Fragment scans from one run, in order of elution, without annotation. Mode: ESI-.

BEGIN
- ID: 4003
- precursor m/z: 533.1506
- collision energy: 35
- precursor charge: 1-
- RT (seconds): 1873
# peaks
(195.0793,100.0),(277.1581,4.6),(319.1533,3.2),(337.1356,29.2),(357.2059,5.4),(471.3373,10.7),(489.3484,3.7),(515.3174,26.0)
END

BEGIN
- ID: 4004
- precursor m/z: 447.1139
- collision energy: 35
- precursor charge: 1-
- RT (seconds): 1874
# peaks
(135.0104,5.5),(151.0026,20.4),(152.0169,54.8),(153.0077,9.2),(160.9761,15.8),(163.0566,39.8),(175.0771,6.2),(177.0456,28.9),
(179.0510,26.4),(193.0424,6.3),(207.0060,26.0),(219.0565,11.0),(237.1742,5.9),(271.1957,38.5),(297.0462,20.4),(315.2212,100.0),
(403.0905,26.5),(429.2808,18.0)
END

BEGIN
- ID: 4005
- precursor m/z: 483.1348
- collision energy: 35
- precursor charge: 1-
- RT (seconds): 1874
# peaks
(439.2887,100.0),(440.2852,97.9),(465.2128,6.2)
END

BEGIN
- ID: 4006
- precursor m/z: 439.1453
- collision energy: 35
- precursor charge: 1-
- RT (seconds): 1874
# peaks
(157.1812,5.1),(175.0328,16.1),(195.0580,11.8),(221.1201,15.4),(241.0046,66.5),(290.9525,3.4),(308.9724,4.2),(317.0966,7.4),
(321.0173,4.0),(335.1353,100.0),(353.1805,22.9),(379.2849,21.1),(392.3901,12.9),(393.2111,17.5),(394.3202,4.0),(395.1989,24.0),
(403.2555,5.1),(421.1086,37.0)
END

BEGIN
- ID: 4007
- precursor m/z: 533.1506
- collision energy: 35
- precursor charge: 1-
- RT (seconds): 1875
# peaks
(195.1265,100.0),(196.1272,36.5),(337.2324,15.2),(338.1921,18.8),(357.0627,5.1),(358.0456,5.6),(471.3816,5.9),(472.3756,10.2),
(490.3273,3.9),(515.3038,12.0),(516.2216,20.2)
END

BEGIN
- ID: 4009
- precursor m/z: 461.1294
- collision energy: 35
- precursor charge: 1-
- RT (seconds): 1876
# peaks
(192.9812,15.8),(337.1904,66.5),(345.2346,3.6),(355.1349,100.0),(417.2724,3.0)
END

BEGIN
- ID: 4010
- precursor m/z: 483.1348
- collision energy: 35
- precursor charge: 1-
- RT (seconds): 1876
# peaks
(439.2133,36.6),(440.2442,100.0),(465.2759,6.6)
END

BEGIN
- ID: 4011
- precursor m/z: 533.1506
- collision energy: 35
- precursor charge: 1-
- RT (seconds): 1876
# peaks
(151.1122,3.1),(175.0750,6.9),(195.0332,100.0),(196.1567,45.7),(278.1058,3.5),(309.2472,5.4),(337.2183,33.0),(338.1818,19.6),
(409.8050,6.8),(471.2772,7.5),(472.3386,13.4),(498.3563,4.6),(515.5409,12.0),(516.4981,20.3)
END

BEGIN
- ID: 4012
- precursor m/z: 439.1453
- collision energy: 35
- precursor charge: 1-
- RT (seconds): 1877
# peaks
(156.8470,10.7),(174.9856,8.8),(195.0279,7.3),(197.0079,5.1),(220.9816,16.9),(241.1044,30.9),(309.1911,4.0),(323.2982,4.1),
(335.1839,100.0),(349.4026,4.4),(352.6596,4.4),(353.3972,15.2),(379.3031,21.7),(393.2010,23.3),(394.9973,16.8),(397.2923,7.1),
(403.1298,6.8),(421.1088,32.7)
END

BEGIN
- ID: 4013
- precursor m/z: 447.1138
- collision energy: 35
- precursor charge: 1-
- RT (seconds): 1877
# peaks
(150.9583,22.1),(152.0621,52.4),(153.0549,20.1),(161.0032,22.4),(163.0766,41.6),(177.0880,35.3),(177.9142,9.2),(179.0802,21.3),
(207.0062,39.0),(225.1354,11.5),(237.1911,9.3),(271.0705,67.3),(297.1255,14.1),(315.0909,100.0),(316.1192,20.4),(403.2177,19.1),
(404.2477,9.1),(429.2545,14.4)
END

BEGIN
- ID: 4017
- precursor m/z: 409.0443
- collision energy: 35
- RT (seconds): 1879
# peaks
(240.9713,100.0),(257.1884,9.2),(275.1172,12.3),(309.2245,5.7),(391.2398,5.7)
END

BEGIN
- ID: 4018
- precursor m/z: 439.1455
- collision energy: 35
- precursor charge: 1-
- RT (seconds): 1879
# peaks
(166.9967,11.2),(195.1141,9.1),(241.1025,80.0),(243.1565,17.0),(262.9657,7.5),(277.1888,8.0),(321.2928,14.2),(335.2105,100.0),
(346.9660,7.8),(348.3058,9.0),(353.2648,32.6),(379.2527,34.8),(392.3839,35.4),(393.2948,48.4),(395.1990,49.5),(397.2514,7.8),
(400.6649,9.2),(421.2422,55.5)
END

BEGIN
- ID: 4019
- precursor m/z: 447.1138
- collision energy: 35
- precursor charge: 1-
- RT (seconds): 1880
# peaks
(150.9892,30.2),(152.0981,55.1),(153.0280,31.8),(161.0228,14.9),(162.9834,49.4),(176.8578,28.3),(179.0754,17.5),(207.1200,34.3),
(219.0986,17.5),(271.0861,65.8),(272.0307,30.9),(297.1495,25.6),(315.1854,100.0),(316.1333,38.5),(403.2380,27.4),(404.2925,21.5),
(429.1748,16.7),(430.0019,19.3)
END

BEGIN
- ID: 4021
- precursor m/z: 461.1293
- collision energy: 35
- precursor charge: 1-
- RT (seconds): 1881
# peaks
(193.0866,15.9),(337.1088,61.3),(345.3381,5.1),(355.1298,100.0),(417.2545,3.1),(443.2812,3.6)
END

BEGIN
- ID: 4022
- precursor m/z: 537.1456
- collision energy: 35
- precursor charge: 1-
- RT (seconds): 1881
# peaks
(329.1810,100.0),(343.1143,3.6),(361.3159,6.0),(375.1284,5.2),(451.3184,5.5),(490.3577,9.1),(490.9679,63.2),(493.2183,14.3),
(519.4194,13.5),(527.9415,5.3)
END

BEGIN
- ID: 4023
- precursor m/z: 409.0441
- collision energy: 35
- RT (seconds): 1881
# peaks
(240.9986,100.0),(257.0764,17.6),(275.0843,21.7),(309.1838,12.1),(391.2265,6.6)
END

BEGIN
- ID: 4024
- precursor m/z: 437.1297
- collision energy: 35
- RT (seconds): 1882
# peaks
(240.9637,11.7),(351.2435,5.5),(391.2253,100.0),(393.1186,11.4)
END

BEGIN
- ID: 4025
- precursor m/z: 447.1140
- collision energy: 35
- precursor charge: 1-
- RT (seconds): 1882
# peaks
(150.9605,16.7),(151.9420,68.1),(152.9402,28.8),(160.8374,17.2),(163.1054,52.6),(177.0260,12.2),(179.0443,36.0),(207.0033,35.9),
(271.1314,53.5),(272.1898,12.5),(297.1995,23.1),(315.1793,100.0),(316.1798,26.4),(402.2058,22.5),(403.3429,65.2),(404.1730,24.9),
(429.3756,26.7),(430.2166,13.4)
END

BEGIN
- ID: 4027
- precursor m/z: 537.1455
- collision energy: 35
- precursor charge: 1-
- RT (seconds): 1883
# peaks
(329.1544,100.0),(343.3026,4.0),(361.2487,3.6),(490.3764,8.7),(491.0646,59.0),(493.1705,5.4),(519.1277,3.4)
END

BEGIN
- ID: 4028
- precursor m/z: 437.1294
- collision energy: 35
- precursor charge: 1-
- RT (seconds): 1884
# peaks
(241.0735,6.7),(391.2018,100.0),(393.1399,4.8)
END

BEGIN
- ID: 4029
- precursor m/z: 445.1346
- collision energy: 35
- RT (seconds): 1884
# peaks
(161.0200,6.3),(268.8874,3.9),(401.2213,100.0)
END

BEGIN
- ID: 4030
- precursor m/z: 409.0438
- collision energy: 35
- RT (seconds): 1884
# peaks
(181.0365,5.9),(213.1366,3.3),(240.9869,100.0),(257.0689,41.7),(274.1659,7.0),(275.1819,47.2),(291.2010,4.0),(309.1766,35.5),
(363.1699,4.3),(390.2361,3.4),(391.1562,15.0)
END

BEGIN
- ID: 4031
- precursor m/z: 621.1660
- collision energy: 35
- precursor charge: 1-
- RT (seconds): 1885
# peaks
(329.1752,12.0),(485.1034,5.2),(577.2298,100.0),(603.3995,3.8)
END

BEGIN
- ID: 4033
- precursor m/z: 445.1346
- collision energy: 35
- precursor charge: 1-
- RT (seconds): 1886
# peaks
(161.0033,6.5),(268.9278,5.3),(401.2161,100.0)
END

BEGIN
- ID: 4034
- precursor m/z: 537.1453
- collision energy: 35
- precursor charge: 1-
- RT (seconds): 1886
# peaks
(329.1665,100.0),(451.2463,3.4),(475.2462,3.9),(490.9379,74.6),(519.2574,7.9)
END

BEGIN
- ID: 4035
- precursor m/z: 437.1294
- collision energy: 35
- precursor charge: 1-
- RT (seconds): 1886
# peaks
(241.0603,5.1),(391.1924,100.0)
END

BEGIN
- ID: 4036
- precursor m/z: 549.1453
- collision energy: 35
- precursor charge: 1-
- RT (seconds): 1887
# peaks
(249.1168,50.4),(267.1290,29.8),(369.1812,29.8),(387.1677,100.0),(429.1537,7.2),(505.2283,5.9),(531.2289,6.0)
END

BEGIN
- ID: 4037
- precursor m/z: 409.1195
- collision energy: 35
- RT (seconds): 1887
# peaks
(129.0503,3.9),(145.0237,5.1),(180.9986,9.7),(213.1178,6.2),(241.0105,99.3),(257.1574,75.6),(274.1383,3.3),(275.1960,100.0),
(279.1120,9.5),(291.1577,9.7),(309.1386,70.3),(363.2307,10.5),(391.1715,42.4)
END

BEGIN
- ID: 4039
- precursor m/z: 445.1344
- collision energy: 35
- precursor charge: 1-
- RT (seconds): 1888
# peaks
(161.0108,7.4),(268.9509,4.4),(401.2410,100.0)
END

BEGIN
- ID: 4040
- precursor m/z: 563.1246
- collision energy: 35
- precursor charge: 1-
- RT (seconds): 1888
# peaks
(519.3036,100.0)
END

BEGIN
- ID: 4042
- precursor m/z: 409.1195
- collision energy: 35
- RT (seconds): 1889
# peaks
(129.0197,3.2),(145.0286,6.7),(181.0376,9.7),(213.1069,5.2),(241.0791,69.8),(256.2539,6.5),(257.1440,75.1),(274.1921,10.6),
(275.0821,100.0),(279.1563,11.0),(291.0467,10.6),(309.1501,87.3),(363.2312,4.4),(391.1072,40.5)
END

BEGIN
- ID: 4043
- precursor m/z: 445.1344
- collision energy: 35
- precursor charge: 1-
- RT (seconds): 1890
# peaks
(160.9627,9.5),(268.9524,4.9),(401.2047,100.0),(402.2977,40.0)
END

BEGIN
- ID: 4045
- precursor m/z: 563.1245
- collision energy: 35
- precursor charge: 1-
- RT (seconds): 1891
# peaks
(519.3132,100.0)
END

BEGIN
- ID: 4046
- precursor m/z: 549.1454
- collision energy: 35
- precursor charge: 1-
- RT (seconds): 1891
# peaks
(249.0345,54.4),(267.0216,15.8),(369.1022,21.0),(387.2320,100.0),(429.1208,5.5),(531.3404,3.9)
END

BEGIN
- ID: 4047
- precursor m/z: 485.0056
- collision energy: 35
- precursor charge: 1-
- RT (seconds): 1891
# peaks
(321.0350,3.1),(405.1532,100.0),(440.2559,17.6)
END

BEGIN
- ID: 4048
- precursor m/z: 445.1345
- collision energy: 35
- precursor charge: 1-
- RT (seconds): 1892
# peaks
(161.0350,7.5),(268.9154,4.4),(401.2192,100.0),(402.2108,33.6)
END

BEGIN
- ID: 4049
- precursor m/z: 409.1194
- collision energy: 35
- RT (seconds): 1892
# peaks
(144.9164,3.7),(181.0262,11.7),(213.0428,8.9),(241.0111,48.6),(256.2840,7.4),(257.1389,74.0),(274.1818,7.9),(275.1820,100.0),
(278.9957,5.7),(291.1076,10.5),(308.1505,5.1),(309.1342,79.8),(363.2251,5.1),(365.1122,3.6),(390.1064,3.0),(391.2206,36.8)
END

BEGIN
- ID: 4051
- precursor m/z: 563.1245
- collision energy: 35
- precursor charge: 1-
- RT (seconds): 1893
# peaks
(519.2089,100.0)
END

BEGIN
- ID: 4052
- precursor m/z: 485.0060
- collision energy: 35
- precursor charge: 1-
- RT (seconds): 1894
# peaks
(321.0705,3.8),(405.1313,100.0),(440.3457,9.6)
END

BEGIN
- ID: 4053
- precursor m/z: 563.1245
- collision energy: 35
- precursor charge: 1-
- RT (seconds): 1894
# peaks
(519.4774,15.2),(520.2369,100.0)
END

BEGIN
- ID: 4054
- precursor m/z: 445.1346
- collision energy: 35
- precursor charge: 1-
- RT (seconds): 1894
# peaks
(161.0427,8.9),(268.9793,4.7),(401.2433,100.0),(402.2330,27.4)
END

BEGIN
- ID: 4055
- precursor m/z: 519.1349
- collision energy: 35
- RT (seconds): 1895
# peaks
(156.9500,9.5),(173.2110,10.4),(175.0689,11.8),(222.9752,11.1),(274.9379,14.8),(329.2405,18.4),(379.2469,25.5),(383.2361,8.9),
(403.2239,8.8),(415.1855,93.8),(439.1386,12.2),(445.1837,91.5),(459.2047,51.9),(469.2025,11.0),(473.2214,15.4),(477.4383,8.9),
(487.3000,14.2),(501.3447,100.0)
END

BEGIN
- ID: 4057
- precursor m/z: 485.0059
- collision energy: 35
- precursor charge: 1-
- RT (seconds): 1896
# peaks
(321.0831,3.5),(405.0916,100.0),(440.2166,6.4)
END

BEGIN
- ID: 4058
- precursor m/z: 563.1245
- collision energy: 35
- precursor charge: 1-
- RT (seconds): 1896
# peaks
(519.3073,17.7),(520.3035,100.0)
END

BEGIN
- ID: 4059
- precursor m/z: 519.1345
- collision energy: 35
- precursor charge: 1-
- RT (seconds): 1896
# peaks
(175.0144,24.9),(203.0207,10.1),(223.0124,14.0),(283.1560,14.9),(301.2606,24.6),(329.1679,10.7),(379.0455,24.4),(415.2951,100.0),
(433.1971,37.4),(437.2599,11.1),(445.3057,89.9),(459.2463,59.3),(469.2162,10.1),(475.3621,18.4),(477.2762,18.4),(483.2204,15.1),
(487.3068,9.9),(501.2510,83.3)
END

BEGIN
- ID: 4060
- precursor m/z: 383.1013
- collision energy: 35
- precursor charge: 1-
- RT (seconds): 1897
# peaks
(120.9254,100.0),(202.9982,17.6),(221.1523,48.7),(298.8859,4.0),(323.1472,5.5),(337.2774,19.4),(347.2155,3.7),(365.1019,7.8)
END

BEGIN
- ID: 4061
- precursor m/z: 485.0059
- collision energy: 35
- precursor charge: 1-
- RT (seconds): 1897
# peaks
(321.0503,3.4),(405.1396,100.0),(406.2542,20.8)
END

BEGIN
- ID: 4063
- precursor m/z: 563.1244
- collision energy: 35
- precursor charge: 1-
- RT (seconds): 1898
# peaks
(519.2568,19.7),(520.2356,100.0)
END

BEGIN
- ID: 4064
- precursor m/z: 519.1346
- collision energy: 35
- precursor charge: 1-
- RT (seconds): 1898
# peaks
(175.0204,11.9),(222.9824,7.4),(283.1884,7.7),(309.0466,9.1),(311.1084,6.7),(329.0146,9.6),(343.1456,8.3),(379.2699,16.1),
(397.2787,11.5),(403.3724,7.3),(415.2432,46.8),(433.2691,29.3),(445.3243,100.0),(459.1230,40.8),(469.2362,9.3),(477.1904,10.8),
(487.1519,8.3),(501.2515,54.8)
END

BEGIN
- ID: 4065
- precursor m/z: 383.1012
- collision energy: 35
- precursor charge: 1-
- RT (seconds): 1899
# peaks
(120.8926,100.0),(203.0599,13.2),(221.0945,54.3),(293.2319,3.1),(323.0954,5.5),(337.1790,6.6),(339.1934,3.1),(365.1733,8.2)
END

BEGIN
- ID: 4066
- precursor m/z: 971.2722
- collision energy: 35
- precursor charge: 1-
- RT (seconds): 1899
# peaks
(275.0221,3.7),(533.3491,3.6),(651.3708,8.5),(695.3996,100.0),(797.3826,7.4),(841.4083,31.0),(909.0497,19.1),(927.4458,40.2),
(935.5450,3.3),(953.2944,61.8)
END

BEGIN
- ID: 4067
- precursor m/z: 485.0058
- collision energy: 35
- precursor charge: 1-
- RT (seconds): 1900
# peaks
(321.0560,3.8),(405.1364,100.0),(406.1501,13.6)
END

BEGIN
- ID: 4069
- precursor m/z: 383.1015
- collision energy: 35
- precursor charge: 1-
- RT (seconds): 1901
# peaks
(120.8855,100.0),(203.0934,16.1),(221.0498,60.4),(323.0621,4.9),(337.2957,9.4),(365.1584,4.9),(367.4521,3.4)
END

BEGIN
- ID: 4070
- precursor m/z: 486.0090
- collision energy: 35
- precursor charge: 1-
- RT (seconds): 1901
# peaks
(321.0843,3.8),(405.1206,100.0),(406.1232,19.0)
END

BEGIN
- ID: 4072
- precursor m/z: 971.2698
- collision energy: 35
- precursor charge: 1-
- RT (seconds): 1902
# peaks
(651.3667,16.7),(695.2180,100.0),(797.5071,6.3),(841.2855,30.7),(909.4631,8.5),(927.4514,25.8),(952.6066,6.7),(953.2740,38.3)
END

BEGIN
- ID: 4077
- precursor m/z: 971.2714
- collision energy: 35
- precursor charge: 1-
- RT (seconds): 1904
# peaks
(515.4548,3.6),(533.2426,8.3),(651.3320,21.6),(695.3276,100.0),(797.3496,8.6),(841.3292,36.7),(909.2308,23.9),(927.4091,35.6),
(953.4230,44.2)
END

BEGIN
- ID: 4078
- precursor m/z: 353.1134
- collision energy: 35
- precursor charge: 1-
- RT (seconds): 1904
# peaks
(184.0842,4.3),(185.0089,5.0),(261.1148,12.2),(291.0984,100.0),(293.1848,3.3),(305.1982,14.2),(309.1456,17.2),(323.1898,4.3),
(334.9565,35.8)
END

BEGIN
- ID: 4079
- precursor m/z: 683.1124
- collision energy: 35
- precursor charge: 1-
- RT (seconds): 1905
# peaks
(283.1423,100.0),(327.0958,5.7),(520.9216,3.7),(639.2160,96.1),(665.3757,3.2)
END

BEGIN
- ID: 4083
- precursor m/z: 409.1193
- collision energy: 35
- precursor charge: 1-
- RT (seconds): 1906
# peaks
(242.9949,6.4),(257.0873,4.3),(275.1011,7.6),(276.1597,3.4),(311.1532,4.2),(365.1524,100.0),(375.1360,3.7),(393.1844,5.9)
END

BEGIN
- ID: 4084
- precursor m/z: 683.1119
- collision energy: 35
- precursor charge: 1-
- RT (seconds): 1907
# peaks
(283.1122,100.0),(520.4089,4.0),(639.2452,92.6),(665.3032,4.0)
END

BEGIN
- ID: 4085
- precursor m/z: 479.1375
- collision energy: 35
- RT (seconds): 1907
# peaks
(305.1629,41.9),(348.1635,5.2),(349.1760,22.3),(391.3345,8.0),(408.1785,13.6),(409.2929,100.0),(417.3688,5.9),(433.3343,23.0),
(434.3969,3.9),(435.2874,19.4),(460.2588,4.3),(461.2421,19.3)
END

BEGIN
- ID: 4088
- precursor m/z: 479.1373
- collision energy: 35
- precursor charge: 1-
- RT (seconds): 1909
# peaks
(304.1084,5.8),(305.1955,53.4),(348.1735,6.5),(349.1661,25.5),(391.2573,10.2),(408.3081,16.9),(409.3021,100.0),(417.3009,9.8),
(433.2743,27.6),(435.2612,20.5),(460.3337,7.4),(461.2090,21.1)
END

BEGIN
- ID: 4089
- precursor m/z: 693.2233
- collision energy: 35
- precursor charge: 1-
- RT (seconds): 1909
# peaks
(220.9330,32.0),(291.1238,25.7),(323.0991,28.2),(340.6639,13.8),(393.0468,34.5),(400.9223,40.7),(471.4217,33.7),(486.7358,19.1),
(555.0928,33.0),(561.1519,23.3),(562.6938,23.9),(571.3896,35.4),(605.4090,58.6),(617.4432,20.2),(628.7969,17.2),(647.8312,19.0),
(649.1297,78.7),(675.3147,100.0)
END

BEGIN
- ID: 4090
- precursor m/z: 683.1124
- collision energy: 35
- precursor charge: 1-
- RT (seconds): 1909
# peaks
(283.1174,100.0),(326.9898,6.8),(520.2284,3.2),(639.2887,96.3),(664.7089,5.5),(665.5500,3.2)
END

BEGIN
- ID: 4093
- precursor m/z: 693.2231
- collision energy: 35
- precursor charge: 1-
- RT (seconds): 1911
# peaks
(204.8293,22.6),(221.0582,41.1),(283.2066,32.6),(291.2269,28.2),(304.7516,87.9),(325.3243,70.7),(351.2526,22.7),(393.2008,29.8),
(487.2582,33.8),(489.3654,57.4),(555.3901,27.8),(621.5594,34.4),(648.4333,26.5),(649.3557,47.9),(651.5960,52.3),(657.2837,49.2),
(674.8015,66.2),(675.5397,100.0)
END

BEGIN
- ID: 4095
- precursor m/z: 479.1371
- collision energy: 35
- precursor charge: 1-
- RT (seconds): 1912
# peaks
(304.1833,5.8),(305.2084,40.4),(348.1515,4.5),(349.1286,28.2),(391.1800,7.1),(408.3143,19.4),(409.2420,100.0),(417.3639,7.4),
(433.2902,47.8),(434.2840,3.4),(435.2768,17.4),(460.1262,4.8),(461.2654,17.4)
END

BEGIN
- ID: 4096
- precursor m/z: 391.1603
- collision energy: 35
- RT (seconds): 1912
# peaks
(161.0568,23.1),(178.9912,6.2),(183.0388,3.7),(257.1886,4.0),(259.1897,3.1),(345.1097,100.0),(347.2611,3.9),(373.0659,9.2)
END

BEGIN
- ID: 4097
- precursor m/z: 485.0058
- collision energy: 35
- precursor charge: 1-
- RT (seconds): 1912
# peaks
(322.0406,3.7),(323.0517,4.0),(405.1772,68.7),(406.1482,96.6),(407.1835,100.0),(424.2375,12.7),(425.2403,3.5),(469.1734,3.9)
END

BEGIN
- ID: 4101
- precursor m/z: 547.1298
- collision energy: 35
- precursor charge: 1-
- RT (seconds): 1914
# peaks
(431.3228,7.7),(503.2028,100.0),(529.1588,4.2)
END

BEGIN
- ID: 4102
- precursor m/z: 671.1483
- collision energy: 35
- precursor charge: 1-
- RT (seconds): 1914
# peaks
(283.0966,21.0),(585.3337,3.5),(627.3528,100.0),(653.3507,3.6)
END

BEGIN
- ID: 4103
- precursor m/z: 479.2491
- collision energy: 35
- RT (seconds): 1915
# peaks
(305.2318,44.0),(349.0625,25.1),(391.1090,9.5),(409.2325,100.0),(417.2697,9.6),(433.3565,85.1),(435.2168,21.9),(461.2829,17.6)
END

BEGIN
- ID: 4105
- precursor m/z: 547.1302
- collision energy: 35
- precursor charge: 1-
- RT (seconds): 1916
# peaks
(385.0939,3.7),(503.3058,100.0)
END

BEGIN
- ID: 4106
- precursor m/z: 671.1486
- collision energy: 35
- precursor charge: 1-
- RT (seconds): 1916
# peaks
(283.1064,18.9),(585.2861,3.4),(627.3588,100.0),(653.2242,3.7)
END

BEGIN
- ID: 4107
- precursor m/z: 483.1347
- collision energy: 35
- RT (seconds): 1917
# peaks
(283.0888,16.3),(341.1156,3.4),(421.4085,8.8),(439.2516,100.0),(465.3670,3.8)
END

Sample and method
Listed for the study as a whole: Petroselinum crispum, blank sample
Acquired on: LTQ-FT (Thermo Fisher Scientific)
Sample: organism: Petroselinum crispum; cultivar: Paramount; tissue: root; treatment: cultivation shelf grown, 15N labeled
Project: LC-MS analysis of parsley
